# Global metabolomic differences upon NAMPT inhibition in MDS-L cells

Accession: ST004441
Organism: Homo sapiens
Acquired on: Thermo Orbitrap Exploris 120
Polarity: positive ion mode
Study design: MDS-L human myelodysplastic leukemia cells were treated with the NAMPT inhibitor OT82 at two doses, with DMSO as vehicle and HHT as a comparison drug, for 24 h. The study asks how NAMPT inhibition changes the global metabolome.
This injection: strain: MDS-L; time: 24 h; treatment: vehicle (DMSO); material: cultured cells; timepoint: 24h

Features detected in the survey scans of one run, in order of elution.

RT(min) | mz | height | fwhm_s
2.29 | 393.180 | 2.9e4 | 1
2.29 | 244.227 | 2.9e4 | 1
2.29 | 680.481 | 5.5e4 | 9
2.29 | 421.199 | 4.1e4 | 3
2.29 | 321.240 | 4.0e4 | 4
2.29 | 385.293 | 3.4e4 | 2
2.30 | 184.986 | 2.6e5 | 8
2.30 | 444.251 | 2.1e5 | 2
2.30 | 327.214 | 1.4e5 | 5
2.30 | 326.378 | 1.4e5 | 3
2.30 | 90.507 | 8.0e4 | 5
2.30 | 316.248 | 4.6e4 | 2
2.30 | 333.204 | 4.1e4 | 3
2.30 | 399.193 | 4.1e4 | 1
2.30 | 416.221 | 4.1e4 | 1
2.30 | 548.291 | 3.0e4 | 1
2.30 | 421.175 | 1.3e5 | 1
2.31 | 321.204 | 2.3e5 | 3
2.31 | 113.096 | 3.2e4 | 1
2.31 | 344.280 | 3.1e4 | 3
2.31 | 407.183 | 4.4e5 | 2
2.31 | 478.236 | 3.1e5 | 1
2.31 | 455.160 | 1.4e5 | 1
2.31 | 251.128 | 1.1e5 | 2
2.31 | 433.178 | 1.0e5 | 1
2.31 | 480.233 | 9.2e4 | 1
2.31 | 423.157 | 5.6e4 | 1
2.31 | 435.177 | 3.4e4 | 4
2.32 | 430.259 | 2.5e5 | 2
2.32 | 450.204 | 1.1e5 | 1
2.32 | 263.128 | 4.4e4 | 2
2.32 | 558.422 | 3.5e4 | 3
2.32 | 178.068 | 3.3e4 | 2
2.32 | 99.055 | 4.1e5 | 1
2.32 | 319.224 | 7.8e4 | 2
2.32 | 342.300 | 6.4e4 | 2
2.32 | 514.395 | 6.3e4 | 1
2.32 | 470.369 | 6.2e4 | 2
2.32 | 475.324 | 2.9e4 | 2
2.33 | 414.228 | 3.6e5 | 2
2.33 | 419.183 | 3.4e5 | 2
2.33 | 397.201 | 1.0e5 | 1
2.33 | 141.102 | 4.1e4 | 9
2.33 | 112.520 | 3.6e4 | 5
2.33 | 440.243 | 3.4e4 | 1
2.33 | 426.343 | 5.3e4 | 2
2.33 | 194.154 | 4.1e4 | 3
2.34 | 209.154 | 1.6e5 | 1
2.34 | 387.272 | 1.1e5 | 2
2.34 | 431.298 | 5.2e4 | 2
2.34 | 99.055 | 3.3e5 | 1
2.34 | 83.060 | 3.2e5 | 1
2.34 | 284.331 | 1.5e5 | 6
2.34 | 382.316 | 5.7e4 | 2
2.34 | 179.093 | 5.5e4 | 2
2.34 | 161.082 | 4.6e4 | 2
2.34 | 343.246 | 1.2e5 | 2
2.34 | 391.165 | 7.1e4 | 2
2.34 | 338.290 | 7.0e4 | 2
2.34 | 414.241 | 5.8e4 | 1
2.34 | 243.135 | 4.4e4 | 2
2.34 | 321.264 | 3.3e4 | 2
2.34 | 432.191 | 3.3e4 | 1
2.34 | 449.295 | 3.1e4 | 8
2.35 | 384.230 | 2.1e5 | 1
2.35 | 342.337 | 2.0e5 | 4
2.35 | 299.219 | 1.6e5 | 2
2.35 | 361.154 | 1.2e5 | 1
2.35 | 312.230 | 9.5e4 | 2
2.35 | 339.172 | 7.6e4 | 1
2.35 | 277.237 | 6.5e4 | 2
2.35 | 219.196 | 5.8e4 | 2
2.35 | 294.264 | 5.7e4 | 1
2.35 | 322.295 | 5.1e4 | 2
2.35 | 322.238 | 3.6e4 | 1
2.35 | 356.199 | 3.2e4 | 1
2.35 | 211.109 | 3.1e4 | 2
2.35 | 267.172 | 2.8e5 | 2
2.35 | 289.154 | 1.0e5 | 2
2.35 | 241.177 | 7.8e4 | 2
2.35 | 235.169 | 7.6e4 | 2
2.35 | 255.193 | 3.3e4 | 1
2.37 | 162.104 | 5.2e4 | 2
2.37 | 330.264 | 2.4e5 | 2
2.37 | 708.512 | 1.9e5 | 7
2.37 | 408.363 | 5.1e4 | 3
2.38 | 365.136 | 4.4e5 | 2
2.38 | 358.295 | 2.3e5 | 3
2.38 | 388.212 | 1.1e5 | 2
2.38 | 313.237 | 8.1e4 | 2
2.38 | 351.193 | 5.7e4 | 2
2.38 | 163.075 | 5.3e4 | 1
2.38 | 663.454 | 4.2e4 | 15
2.38 | 440.421 | 3.0e5 | 2
2.38 | 99.055 | 1.3e5 | 1
2.38 | 83.061 | 1.3e5 | 1
2.38 | 198.185 | 7.5e4 | 2
2.38 | 368.352 | 2.1e5 | 3
2.38 | 445.256 | 9.0e4 | 2
2.38 | 314.342 | 3.3e4 | 4
2.39 | 459.356 | 1.0e5 | 1
2.39 | 393.309 | 3.9e4 | 3
2.39 | 406.280 | 3.3e4 | 2
2.39 | 444.309 | 3.6e5 | 1
2.39 | 383.204 | 1.1e5 | 2
2.40 | 309.326 | 9.1e4 | 4
2.40 | 221.154 | 7.9e4 | 2
2.40 | 493.314 | 5.4e4 | 1
2.40 | 702.214 | 3.7e4 | 3
2.40 | 790.536 | 3.2e4 | 2
2.40 | 449.287 | 1.0e5 | 1
2.40 | 707.169 | 6.5e4 | 3
2.40 | 462.852 | 5.4e4 | 14
2.40 | 306.264 | 5.3e4 | 1
2.41 | 405.261 | 1.5e5 | 2
2.41 | 361.234 | 1.3e5 | 1
2.41 | 67.042 | 9.7e4 | 7
2.41 | 103.956 | 6.5e4 | 8
2.41 | 576.844 | 5.9e4 | 3
2.41 | 444.332 | 5.2e4 | 1
2.41 | 572.437 | 4.8e4 | 2
2.41 | 200.201 | 4.6e4 | 2
2.41 | 356.279 | 3.4e4 | 1
2.41 | 169.170 | 3.2e4 | 3
2.41 | 80.037 | 2.4e5 | 10
2.41 | 99.512 | 8.4e4 | 3
2.41 | 528.411 | 7.4e4 | 2
2.41 | 405.168 | 5.6e4 | 1
2.41 | 143.154 | 5.0e4 | 13
2.41 | 567.893 | 4.0e4 | 2
2.41 | 134.095 | 3.0e4 | 5
2.42 | 252.876 | 8.9e4 | 13
2.42 | 135.003 | 5.4e4 | 2
2.42 | 98.014 | 5.4e4 | 3
2.42 | 270.978 | 4.5e4 | 17
2.42 | 489.340 | 4.4e4 | 2
2.42 | 68.993 | 3.6e4 | 6
2.42 | 279.159 | 2.3e5 | 2
2.42 | 149.023 | 1.3e5 | 1
2.42 | 428.373 | 1.0e5 | 3
2.42 | 90.216 | 5.0e4 | 4
2.42 | 128.904 | 5.0e4 | 93
2.42 | 744.554 | 4.2e4 | 32
2.42 | 134.097 | 4.1e4 | 4
2.42 | 114.128 | 3.2e4 | 10
2.43 | 101.071 | 2.4e5 | 1
2.43 | 110.071 | 2.3e5 | 4
2.43 | 101.035 | 1.8e5 | 2
2.43 | 97.076 | 1.4e5 | 5
2.43 | 484.385 | 7.0e4 | 2
2.43 | 90.507 | 6.7e4 | 2
2.43 | 82.053 | 5.7e4 | 3
2.43 | 119.086 | 4.7e4 | 3
2.43 | 708.170 | 4.6e4 | 5
2.43 | 242.096 | 3.7e4 | 9
2.43 | 91.055 | 1.2e5 | 4
2.43 | 440.358 | 5.7e4 | 3
2.43 | 706.539 | 3.4e4 | 7
2.43 | 256.962 | 3.3e4 | 3
2.44 | 401.287 | 1.5e5 | 2
2.44 | 82.048 | 8.9e4 | 3
2.44 | 396.333 | 8.1e4 | 2
2.44 | 760.823 | 5.0e4 | 13
2.44 | 291.229 | 4.9e4 | 1
2.44 | 84.081 | 4.4e4 | 2
2.44 | 138.066 | 4.0e4 | 2
2.44 | 152.995 | 3.0e4 | 2
2.44 | 313.235 | 2.0e5 | 2
2.44 | 357.262 | 1.5e5 | 2
2.44 | 268.300 | 1.3e5 | 3
2.44 | 258.243 | 1.1e5 | 3
2.44 | 352.305 | 7.7e4 | 2
2.44 | 116.082 | 3.5e4 | 2
2.44 | 130.522 | 3.2e4 | 2
2.44 | 90.008 | 3.1e4 | 1
2.45 | 349.236 | 7.5e4 | 4
2.45 | 291.253 | 3.8e4 | 2
2.45 | 135.907 | 3.1e4 | 3
2.45 | 822.523 | 3.0e4 | 3
2.45 | 87.092 | 3.1e5 | 5
2.45 | 126.103 | 1.8e5 | 6
2.45 | 111.092 | 1.6e5 | 4
2.45 | 112.087 | 1.4e5 | 5
2.45 | 468.102 | 1.1e5 | 8
2.45 | 70.065 | 6.2e4 | 3
2.45 | 530.840 | 5.8e4 | 5
2.45 | 456.839 | 5.7e4 | 6
2.45 | 308.280 | 5.6e4 | 2
2.45 | 336.311 | 5.3e4 | 2
2.45 | 74.060 | 4.8e4 | 3
2.45 | 102.092 | 4.1e4 | 23
2.45 | 536.166 | 3.5e4 | 4
2.45 | 524.826 | 3.3e4 | 11
2.46 | 658.474 | 7.0e4 | 2
2.46 | 430.390 | 6.1e4 | 5
2.46 | 243.942 | 4.5e4 | 9
2.46 | 635.880 | 3.6e4 | 11
2.46 | 848.539 | 3.3e4 | 2
2.46 | 663.430 | 3.3e4 | 1
2.46 | 762.602 | 3.0e4 | 3
